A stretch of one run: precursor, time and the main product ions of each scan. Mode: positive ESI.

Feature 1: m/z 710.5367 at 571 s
(115.112, 48)
(117.092, 47)
(173.154, 88)
(231.198, 38)
(699.525, 42)
(706.471, 112)
(706.976, 207)
(707.476, 204)
(707.547, 872)
(707.973, 145)
(708.048, 999)
(708.478, 66)
(708.549, 401)

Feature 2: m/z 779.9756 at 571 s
(118.097, 31)
(696.009, 208)
(696.509, 176)
(697.007, 43)
(698.016, 39)
(698.384, 34)
(698.487, 999)
(698.988, 710)
(699.488, 354)
(699.987, 72)
(700.482, 57)
(755.395, 31)
(776.662, 58)
(777.435, 39)
(777.527, 52)
(777.584, 38)
(777.676, 42)
(778.037, 55)
(778.093, 36)

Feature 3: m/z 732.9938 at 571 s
(115.115, 80)
(173.156, 92)
(174.156, 56)
(227.200, 62)
(241.209, 62)
(281.110, 56)
(298.731, 62)
(305.105, 80)
(309.273, 68)
(356.794, 59)
(486.840, 68)
(519.404, 59)
(595.313, 59)
(698.483, 999)
(698.985, 688)
(699.487, 507)
(699.999, 92)
(706.972, 68)
(709.991, 62)
(712.981, 92)
(714.060, 65)
(714.443, 59)
(714.480, 104)
(729.045, 62)
(729.553, 86)
(730.546, 74)
(731.243, 71)
(732.988, 169)

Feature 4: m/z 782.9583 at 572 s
(173.153, 33)
(233.172, 31)
(242.059, 31)
(253.209, 33)
(289.232, 30)
(622.426, 31)
(661.758, 41)
(678.976, 35)
(697.516, 50)
(697.796, 30)
(698.310, 35)
(698.486, 999)
(698.599, 30)
(698.863, 30)
(698.988, 874)
(699.157, 30)
(699.487, 309)
(699.990, 157)
(700.435, 31)
(700.496, 63)
(700.972, 31)
(706.963, 37)
(756.544, 30)
(778.814, 34)
(780.180, 31)
(780.586, 68)
(781.092, 117)

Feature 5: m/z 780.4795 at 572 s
(115.112, 46)
(166.126, 31)
(214.967, 41)
(233.171, 45)
(696.006, 222)
(696.507, 166)
(697.004, 195)
(697.512, 67)
(698.391, 35)
(698.487, 999)
(698.989, 842)
(699.489, 398)
(699.990, 143)
(700.493, 50)
(707.012, 32)
(769.488, 32)
(777.436, 59)
(777.532, 68)
(778.036, 113)
(778.462, 41)
(778.577, 67)

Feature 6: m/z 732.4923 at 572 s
(115.116, 85)
(210.956, 64)
(213.171, 70)
(241.217, 73)
(269.754, 76)
(270.224, 73)
(272.927, 64)
(337.110, 58)
(356.077, 61)
(356.798, 73)
(430.278, 58)
(580.711, 61)
(647.520, 61)
(665.496, 58)
(698.490, 999)
(698.986, 617)
(699.484, 412)
(699.994, 105)
(700.477, 67)
(713.489, 108)
(715.958, 64)
(722.046, 61)
(729.063, 61)
(729.314, 76)
(729.500, 85)
(729.559, 58)
(730.047, 123)
(730.546, 126)

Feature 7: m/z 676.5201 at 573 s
(115.111, 290)
(117.091, 185)
(157.123, 72)
(173.154, 999)
(174.154, 152)
(175.133, 220)
(203.162, 88)
(231.194, 545)
(232.196, 138)
(233.174, 362)
(249.201, 70)
(261.708, 82)
(289.236, 109)
(291.217, 179)
(309.238, 66)
(347.276, 80)
(349.254, 130)
(365.136, 95)
(367.261, 64)
(407.300, 92)
(465.339, 117)
(466.354, 66)
(523.380, 144)
(541.399, 78)
(581.423, 167)
(639.472, 103)
(663.456, 88)
(673.507, 76)

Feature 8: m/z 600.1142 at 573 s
(115.076, 134)
(115.112, 329)
(116.115, 160)
(117.089, 169)
(173.153, 517)
(175.133, 262)
(214.154, 227)
(231.193, 265)
(233.175, 405)
(234.176, 163)
(243.175, 124)
(269.717, 367)
(270.219, 313)
(289.237, 211)
(291.212, 121)
(298.738, 316)
(299.237, 195)
(328.262, 134)
(330.242, 150)
(347.278, 124)
(360.282, 150)
(379.301, 182)
(385.800, 153)
(521.399, 124)
(592.924, 118)
(598.120, 999)
(598.453, 693)
(600.110, 204)

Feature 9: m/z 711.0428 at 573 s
(117.091, 31)
(173.155, 46)
(291.209, 33)
(685.012, 42)
(699.532, 37)
(700.034, 46)
(706.975, 69)
(707.476, 120)
(707.547, 625)
(707.849, 42)
(707.975, 64)
(708.048, 999)
(708.482, 73)
(708.551, 411)
(708.978, 30)
(709.052, 205)

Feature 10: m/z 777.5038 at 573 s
(117.093, 42)
(157.122, 62)
(297.280, 46)
(319.240, 44)
(341.261, 46)
(457.663, 44)
(487.318, 62)
(611.950, 56)
(693.524, 62)
(693.679, 50)
(694.021, 164)
(696.004, 326)
(696.511, 384)
(697.009, 154)
(697.467, 48)
(697.521, 108)
(697.983, 46)
(698.485, 999)
(698.783, 48)
(698.890, 46)
(698.990, 399)
(699.487, 241)
(699.993, 87)
(706.474, 60)
(767.354, 48)
(773.565, 67)
(775.059, 108)
(775.561, 123)

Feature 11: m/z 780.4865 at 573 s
(115.108, 30)
(117.092, 54)
(136.118, 33)
(175.130, 33)
(269.250, 45)
(297.290, 37)
(428.317, 33)
(696.011, 109)
(696.505, 134)
(697.012, 91)
(697.521, 54)
(698.027, 51)
(698.485, 999)
(698.989, 642)
(699.198, 30)
(699.489, 340)
(699.989, 121)
(700.489, 41)
(706.481, 38)
(724.168, 31)
(776.643, 38)
(777.432, 30)
(777.539, 116)
(777.583, 52)
(778.039, 55)
(778.538, 42)

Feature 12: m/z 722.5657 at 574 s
(117.090, 397)
(173.151, 999)
(174.154, 316)
(221.139, 224)
(233.178, 306)
(285.276, 234)
(290.240, 265)
(298.732, 234)
(308.312, 245)
(356.779, 234)
(409.256, 296)
(438.278, 306)
(447.285, 265)
(467.306, 234)
(554.374, 224)
(687.490, 234)
(714.039, 459)
(719.019, 265)
(719.525, 265)
(719.611, 245)
(719.999, 224)
(720.033, 377)
(720.278, 234)
(720.544, 673)
(720.889, 336)
(721.025, 367)

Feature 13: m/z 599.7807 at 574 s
(115.111, 330)
(117.089, 539)
(173.152, 942)
(174.167, 190)
(175.131, 209)
(231.194, 194)
(233.175, 399)
(243.177, 285)
(269.718, 528)
(270.222, 152)
(272.195, 251)
(299.241, 232)
(301.907, 190)
(327.757, 350)
(328.256, 167)
(330.239, 160)
(330.740, 160)
(347.279, 258)
(356.780, 190)
(359.262, 232)
(385.801, 209)
(405.319, 213)
(414.820, 190)
(417.799, 156)
(437.338, 194)
(597.482, 163)
(598.120, 999)
(599.772, 262)

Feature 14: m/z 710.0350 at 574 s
(115.110, 50)
(173.151, 104)
(291.218, 36)
(365.136, 66)
(685.516, 86)
(699.041, 33)
(699.530, 42)
(700.533, 34)
(706.017, 31)
(706.472, 279)
(706.975, 426)
(707.468, 297)
(707.548, 685)
(707.698, 34)
(707.976, 124)
(708.047, 999)
(708.472, 35)

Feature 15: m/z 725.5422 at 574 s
(115.075, 93)
(115.112, 267)
(117.092, 161)
(173.154, 221)
(212.086, 68)
(214.158, 70)
(290.257, 58)
(302.209, 65)
(346.919, 65)
(380.290, 73)
(405.310, 58)
(429.271, 60)
(505.345, 73)
(540.419, 60)
(554.373, 58)
(603.437, 65)
(680.458, 60)
(698.474, 58)
(699.001, 136)
(699.510, 68)
(714.036, 128)
(714.537, 113)
(722.182, 93)
(722.551, 999)
(723.052, 979)
(723.141, 58)
(723.556, 687)
(725.533, 949)

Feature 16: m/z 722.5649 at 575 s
(108.086, 176)
(115.110, 540)
(117.091, 776)
(159.136, 277)
(173.152, 999)
(175.130, 216)
(231.200, 182)
(233.171, 230)
(253.193, 216)
(269.722, 189)
(311.213, 209)
(327.766, 209)
(445.310, 182)
(505.338, 182)
(655.425, 169)
(688.505, 169)
(711.003, 169)
(714.040, 236)
(714.536, 371)
(715.046, 216)
(716.516, 223)
(717.511, 236)
(719.538, 216)
(720.868, 257)

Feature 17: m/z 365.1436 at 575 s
(129.987, 999)
(216.127, 954)
(319.293, 908)

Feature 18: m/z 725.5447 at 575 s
(115.111, 45)
(117.092, 119)
(173.152, 146)
(174.157, 33)
(175.136, 48)
(233.173, 42)
(714.032, 66)
(714.542, 40)
(722.160, 32)
(722.552, 999)
(723.051, 818)
(723.554, 423)
(723.668, 31)

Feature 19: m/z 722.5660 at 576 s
(115.111, 784)
(117.091, 544)
(118.097, 154)
(173.153, 999)
(175.133, 158)
(176.140, 118)
(231.196, 322)
(233.173, 397)
(269.719, 150)
(289.234, 143)
(617.417, 125)
(714.038, 501)
(714.541, 279)
(715.044, 186)
(716.841, 154)
(719.555, 161)
(720.534, 125)
(721.032, 147)

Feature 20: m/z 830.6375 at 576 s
(115.110, 391)
(117.093, 186)
(173.154, 440)
(174.159, 81)
(175.133, 105)
(231.195, 456)
(232.202, 112)
(233.172, 189)
(243.177, 81)
(272.206, 87)
(289.237, 124)
(291.216, 158)
(298.748, 99)
(299.241, 143)
(301.712, 78)
(309.096, 74)
(330.238, 78)
(347.277, 146)
(394.809, 124)
(423.833, 109)
(480.387, 84)
(482.358, 99)
(543.383, 99)
(698.974, 112)
(699.485, 96)
(828.081, 124)
(829.091, 105)
(830.625, 999)

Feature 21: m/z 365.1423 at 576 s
(119.086, 874)
(149.021, 999)
(226.960, 915)
(243.102, 915)
(293.079, 832)
(303.160, 874)
(318.881, 874)
(320.853, 583)
(325.207, 874)

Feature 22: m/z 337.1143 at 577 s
(132.984, 863)
(184.890, 863)
(217.122, 999)
(250.112, 863)
(273.105, 908)

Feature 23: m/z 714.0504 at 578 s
(115.111, 112)
(117.090, 170)
(159.141, 79)
(173.154, 522)
(174.155, 82)
(175.128, 91)
(231.194, 341)
(233.177, 124)
(269.719, 103)
(270.229, 78)
(272.194, 52)
(289.235, 99)
(290.234, 55)
(298.739, 76)
(301.715, 57)
(307.746, 52)
(327.753, 96)
(328.258, 57)
(347.280, 99)
(348.290, 57)
(356.782, 144)
(366.285, 48)
(385.801, 51)
(405.322, 55)
(424.331, 67)
(480.387, 48)
(712.549, 105)
(714.040, 999)

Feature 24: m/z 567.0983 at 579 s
(115.113, 221)
(173.151, 335)
(243.177, 389)
(269.718, 330)
(272.199, 226)
(273.220, 157)
(284.206, 187)
(298.740, 217)
(327.767, 157)
(330.242, 192)
(347.281, 157)
(371.237, 162)
(429.278, 212)
(559.425, 374)
(559.757, 409)
(560.433, 197)
(561.083, 650)
(561.410, 851)
(561.752, 226)
(562.077, 167)
(562.738, 177)
(565.106, 197)
(565.440, 202)
(567.091, 999)

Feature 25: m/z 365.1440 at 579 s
(319.275, 825)
(335.043, 999)
(363.179, 912)
(363.220, 651)

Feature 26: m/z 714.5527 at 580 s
(115.112, 324)
(117.090, 379)
(173.153, 999)
(174.157, 132)
(175.132, 265)
(217.179, 122)
(231.195, 602)
(233.174, 316)
(241.194, 117)
(243.176, 163)
(269.719, 298)
(272.196, 127)
(289.236, 197)
(291.217, 202)
(298.740, 293)
(299.243, 150)
(301.216, 161)
(301.714, 135)
(327.759, 239)
(328.264, 130)
(330.231, 163)
(347.279, 132)
(356.781, 257)
(385.801, 138)
(386.811, 130)
(414.824, 143)
(445.316, 125)
(472.865, 169)

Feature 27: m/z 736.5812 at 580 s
(97.103, 149)
(108.085, 161)
(117.092, 375)
(125.132, 149)
(137.108, 161)
(157.121, 220)
(173.156, 184)
(231.193, 149)
(233.173, 244)
(251.166, 166)
(304.207, 155)
(362.782, 149)
(426.311, 155)
(724.994, 232)
(733.018, 702)
(733.297, 172)
(733.515, 999)
(734.017, 898)
(734.520, 434)
(735.026, 452)

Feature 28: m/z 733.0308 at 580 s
(103.075, 117)
(107.971, 103)
(108.080, 125)
(115.115, 193)
(117.092, 179)
(166.133, 161)
(173.155, 202)
(175.135, 143)
(269.721, 117)
(281.180, 103)
(336.267, 117)
(356.783, 107)
(445.288, 121)
(567.316, 103)
(695.424, 125)
(715.102, 103)
(725.003, 264)
(728.449, 103)
(729.013, 999)
(729.511, 520)
(730.020, 394)
(730.525, 170)
(731.530, 175)

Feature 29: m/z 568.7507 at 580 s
(115.109, 194)
(117.091, 218)
(173.153, 450)
(214.157, 158)
(241.197, 125)
(243.180, 197)
(244.167, 137)
(272.194, 313)
(285.864, 149)
(298.744, 134)
(299.238, 188)
(301.719, 152)
(327.759, 125)
(330.238, 155)
(380.944, 149)
(429.280, 176)
(559.759, 200)
(561.078, 564)
(561.413, 641)
(561.743, 122)
(562.079, 137)
(562.730, 361)
(563.063, 430)
(563.394, 146)
(563.738, 122)
(566.107, 161)
(566.753, 999)
(567.088, 919)

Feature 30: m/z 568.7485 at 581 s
(115.110, 384)
(117.090, 197)
(173.149, 211)
(175.135, 188)
(214.156, 225)
(231.197, 342)
(243.175, 492)
(272.195, 192)
(298.744, 202)
(381.280, 173)
(388.276, 305)
(406.305, 173)
(545.366, 235)
(559.754, 169)
(561.078, 591)
(561.412, 591)
(561.752, 455)
(562.078, 220)
(562.726, 319)
(563.060, 192)
(563.385, 235)
(566.748, 727)
(567.088, 999)

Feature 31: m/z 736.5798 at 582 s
(115.111, 164)
(117.089, 180)
(173.152, 237)
(175.135, 84)
(231.195, 54)
(233.171, 49)
(289.233, 49)
(309.203, 54)
(427.301, 46)
(717.516, 59)
(724.522, 60)
(725.011, 91)
(728.057, 111)
(728.551, 56)
(733.017, 682)
(733.518, 999)
(733.606, 60)
(734.023, 632)
(734.518, 289)
(734.890, 65)
(735.019, 119)

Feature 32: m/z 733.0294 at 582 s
(115.111, 206)
(117.089, 167)
(173.150, 174)
(174.155, 82)
(231.195, 123)
(347.271, 68)
(459.327, 70)
(698.979, 104)
(722.543, 70)
(724.497, 85)
(725.511, 77)
(726.513, 73)
(728.022, 70)
(728.514, 111)
(729.010, 859)
(729.513, 999)
(730.016, 489)
(730.521, 169)
(731.525, 87)

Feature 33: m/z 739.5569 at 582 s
(115.112, 68)
(117.089, 85)
(173.153, 92)
(175.129, 46)
(233.170, 48)
(291.213, 39)
(447.292, 34)
(679.447, 33)
(734.891, 32)
(735.495, 70)
(735.998, 210)
(736.061, 33)
(736.493, 299)
(736.566, 976)
(736.824, 41)
(736.996, 148)
(737.069, 999)
(737.570, 541)
(737.994, 36)
(739.549, 338)

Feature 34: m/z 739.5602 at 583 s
(115.111, 31)
(117.089, 79)
(157.119, 46)
(173.154, 68)
(231.195, 65)
(233.171, 71)
(291.210, 34)
(714.037, 40)
(714.528, 36)
(715.047, 32)
(728.045, 52)
(729.053, 31)
(734.545, 33)
(735.492, 149)
(736.000, 300)
(736.494, 263)
(736.567, 741)
(736.999, 154)
(737.069, 999)
(737.497, 56)
(737.571, 511)
(738.009, 59)
(739.549, 329)

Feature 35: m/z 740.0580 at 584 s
(116.116, 34)
(117.087, 47)
(173.153, 141)
(175.132, 38)
(231.195, 62)
(233.170, 58)
(291.214, 50)
(348.279, 30)
(505.333, 30)
(679.459, 30)
(680.427, 39)
(714.035, 30)
(715.049, 42)
(716.521, 31)
(728.032, 37)
(728.541, 42)
(729.034, 39)
(735.996, 161)
(736.495, 268)
(736.566, 781)
(736.994, 203)
(737.070, 999)
(737.218, 36)
(737.507, 100)
(737.571, 752)
(738.071, 275)

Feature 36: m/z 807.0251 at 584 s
(115.111, 70)
(173.150, 128)
(231.193, 112)
(234.178, 52)
(243.171, 56)
(283.268, 46)
(714.044, 64)
(716.229, 70)
(717.022, 52)
(722.549, 120)
(723.049, 106)
(723.560, 96)
(724.039, 48)
(725.027, 430)
(725.532, 398)
(726.035, 134)
(726.541, 152)
(727.029, 76)
(727.507, 999)
(728.011, 855)
(728.512, 402)
(729.010, 126)
(738.500, 46)
(804.064, 128)
(804.128, 72)
(804.565, 64)
(804.765, 62)
(805.084, 104)

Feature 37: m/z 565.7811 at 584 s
(115.111, 647)
(117.092, 735)
(157.122, 328)
(173.154, 895)
(214.158, 400)
(231.192, 328)
(233.176, 512)
(243.175, 471)
(269.719, 352)
(272.195, 431)
(291.221, 488)
(298.741, 639)
(299.238, 368)
(330.236, 471)
(359.250, 320)
(559.417, 815)
(559.763, 767)
(560.101, 360)
(560.765, 304)
(561.079, 759)
(561.414, 999)
(561.746, 368)
(562.073, 328)
(562.729, 743)
(563.056, 655)
(563.382, 424)
(565.777, 304)

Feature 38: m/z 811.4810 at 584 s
(115.112, 93)
(173.150, 84)
(232.201, 39)
(233.179, 46)
(237.117, 37)
(243.183, 46)
(318.892, 39)
(321.974, 43)
(407.308, 41)
(646.968, 53)
(676.124, 43)
(721.533, 43)
(725.522, 68)
(726.031, 137)
(727.507, 999)
(727.600, 48)
(728.009, 705)
(728.511, 345)
(729.013, 150)
(729.104, 39)
(729.506, 82)
(733.515, 57)
(735.992, 45)
(736.481, 39)
(801.092, 91)
(801.586, 55)
(803.091, 43)
(809.611, 175)

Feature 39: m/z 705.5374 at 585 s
(101.096, 139)
(115.074, 122)
(115.111, 249)
(117.091, 350)
(159.138, 74)
(173.153, 999)
(174.159, 142)
(175.131, 353)
(231.196, 836)
(232.204, 119)
(233.174, 590)
(261.208, 101)
(289.237, 302)
(290.232, 130)
(291.215, 151)
(307.255, 83)
(348.274, 145)
(349.257, 208)
(365.138, 249)
(407.301, 139)
(465.340, 113)
(466.341, 95)
(523.384, 86)
(551.330, 101)
(581.430, 107)
(639.463, 77)
(657.482, 77)
(703.529, 89)

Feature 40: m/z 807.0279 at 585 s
(117.089, 100)
(173.156, 105)
(185.139, 69)
(289.233, 85)
(706.927, 62)
(722.553, 128)
(723.051, 341)
(723.546, 290)
(724.054, 139)
(725.028, 688)
(725.529, 596)
(725.747, 59)
(726.031, 190)
(727.046, 74)
(727.508, 999)
(727.586, 59)
(727.777, 67)
(728.008, 642)
(728.513, 390)
(729.008, 121)
(729.509, 134)
(747.618, 59)
(776.474, 59)
(802.611, 62)
(803.970, 92)
(804.073, 110)
(804.486, 110)
(804.586, 131)

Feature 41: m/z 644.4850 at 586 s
(172.970, 201)
(173.156, 573)
(231.194, 209)
(233.171, 325)
(241.206, 194)
(272.192, 186)
(298.216, 178)
(300.246, 263)
(327.756, 271)
(414.834, 178)
(445.311, 225)
(462.828, 178)
(636.823, 271)
(637.479, 263)
(637.820, 279)
(638.464, 225)
(639.147, 178)
(639.462, 302)
(641.135, 232)
(642.489, 999)
(642.823, 991)

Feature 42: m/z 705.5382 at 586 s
(98.026, 76)
(115.112, 501)
(117.092, 355)
(159.138, 183)
(173.154, 999)
(175.132, 332)
(175.160, 110)
(216.937, 76)
(231.165, 129)
(231.191, 266)
(232.185, 153)
(233.174, 365)
(262.196, 80)
(269.715, 76)
(289.236, 159)
(291.215, 275)
(328.269, 86)
(349.259, 239)
(350.264, 86)
(365.134, 183)
(407.297, 156)
(408.302, 100)
(465.345, 90)
(523.367, 123)
(532.377, 86)
(581.429, 100)
(610.451, 90)
(693.973, 83)

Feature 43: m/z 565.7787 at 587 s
(115.111, 340)
(117.092, 352)
(173.153, 539)
(185.132, 278)
(214.157, 454)
(231.193, 329)
(233.173, 760)
(243.174, 414)
(269.719, 477)
(272.194, 261)
(291.218, 238)
(298.741, 414)
(301.220, 221)
(330.233, 233)
(369.260, 477)
(417.296, 324)
(418.299, 290)
(426.311, 250)
(559.425, 517)
(559.761, 596)
(560.098, 352)
(560.427, 443)
(561.079, 999)
(561.415, 778)
(561.749, 500)
(562.727, 749)
(563.062, 613)
(565.771, 261)

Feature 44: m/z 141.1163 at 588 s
(98.071, 174)
(100.113, 54)
(112.086, 553)
(113.090, 99)
(121.033, 54)
(141.113, 999)

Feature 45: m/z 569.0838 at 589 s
(173.152, 278)
(231.194, 131)
(233.174, 201)
(243.178, 198)
(269.720, 237)
(272.197, 152)
(286.193, 126)
(289.240, 185)
(298.747, 134)
(301.217, 201)
(359.256, 124)
(488.332, 131)
(560.097, 173)
(561.076, 651)
(561.413, 507)
(561.748, 399)
(562.082, 224)
(562.737, 396)
(563.063, 242)
(566.754, 945)
(567.087, 999)
(567.420, 530)

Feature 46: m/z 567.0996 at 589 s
(115.109, 293)
(117.091, 221)
(173.151, 605)
(214.154, 519)
(231.193, 317)
(269.719, 548)
(270.223, 298)
(272.196, 552)
(291.212, 370)
(305.208, 254)
(327.759, 317)
(330.740, 322)
(360.283, 259)
(361.936, 226)
(559.426, 437)
(559.756, 596)
(560.102, 351)
(560.419, 245)
(561.080, 639)
(561.410, 999)
(561.742, 456)
(562.074, 279)
(562.733, 288)
(563.061, 461)
(563.390, 442)
(565.100, 485)
(565.432, 240)

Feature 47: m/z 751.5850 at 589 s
(116.115, 333)
(117.088, 333)
(173.152, 999)
(174.164, 350)
(175.131, 350)
(198.965, 350)
(243.940, 333)
(251.166, 386)
(267.866, 350)
(269.251, 350)
(280.264, 333)
(297.276, 368)
(306.830, 333)
(428.296, 350)
(530.789, 350)
(560.367, 350)
(585.810, 350)
(598.923, 368)
(599.779, 350)
(667.986, 438)
(708.588, 368)
(714.543, 473)
(743.060, 420)
(747.172, 526)
(747.813, 403)
(748.068, 386)
(749.217, 368)
(749.499, 403)

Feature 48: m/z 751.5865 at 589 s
(107.966, 363)
(117.089, 999)
(118.097, 418)
(173.152, 872)
(174.161, 418)
(175.136, 382)
(216.928, 491)
(231.200, 382)
(236.089, 400)
(311.950, 418)
(347.908, 363)
(387.268, 363)
(414.858, 400)
(484.702, 363)
(503.300, 363)
(505.358, 345)
(512.827, 345)
(523.808, 345)
(622.436, 418)
(660.453, 400)
(663.625, 363)
(714.070, 418)
(743.054, 835)
(743.559, 382)
(749.524, 400)

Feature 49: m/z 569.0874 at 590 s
(115.111, 112)
(173.153, 286)
(175.132, 150)
(185.134, 224)
(214.154, 165)
(231.195, 203)
(233.173, 105)
(243.176, 153)
(272.197, 155)
(289.239, 145)
(298.739, 102)
(299.239, 160)
(322.902, 162)
(363.258, 112)
(388.277, 107)
(429.281, 131)
(560.106, 105)
(561.079, 374)
(561.409, 765)
(561.746, 160)
(562.737, 289)
(563.065, 215)
(565.774, 107)
(566.750, 672)
(567.088, 999)
(567.419, 546)

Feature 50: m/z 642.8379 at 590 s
(115.111, 658)
(117.090, 670)
(173.153, 852)
(175.131, 548)
(233.174, 463)
(243.171, 317)
(285.067, 341)
(311.234, 292)
(360.291, 292)
(385.788, 280)
(387.278, 438)
(400.965, 353)
(482.027, 280)
(487.336, 280)
(503.331, 305)
(615.713, 365)
(636.807, 524)
(637.143, 329)
(637.484, 475)
(638.143, 292)
(638.463, 999)
(638.756, 292)
(638.801, 646)
(639.138, 609)
(639.467, 743)
(640.427, 500)
(640.803, 305)
(640.948, 317)

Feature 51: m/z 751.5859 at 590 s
(115.076, 317)
(115.110, 999)
(117.090, 611)
(129.990, 270)
(145.125, 247)
(157.126, 247)
(173.153, 694)
(174.153, 588)
(175.129, 388)
(214.150, 247)
(227.200, 247)
(228.869, 270)
(232.174, 270)
(233.175, 364)
(251.194, 270)
(255.155, 294)
(269.721, 259)
(343.388, 270)
(561.389, 259)
(583.893, 259)
(640.939, 306)
(648.116, 282)
(743.055, 353)
(745.536, 364)
(745.971, 317)
(748.540, 259)
(748.586, 294)
(750.021, 270)

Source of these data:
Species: Homo sapiens
Mass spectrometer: maXis
Material: skin swab
Study: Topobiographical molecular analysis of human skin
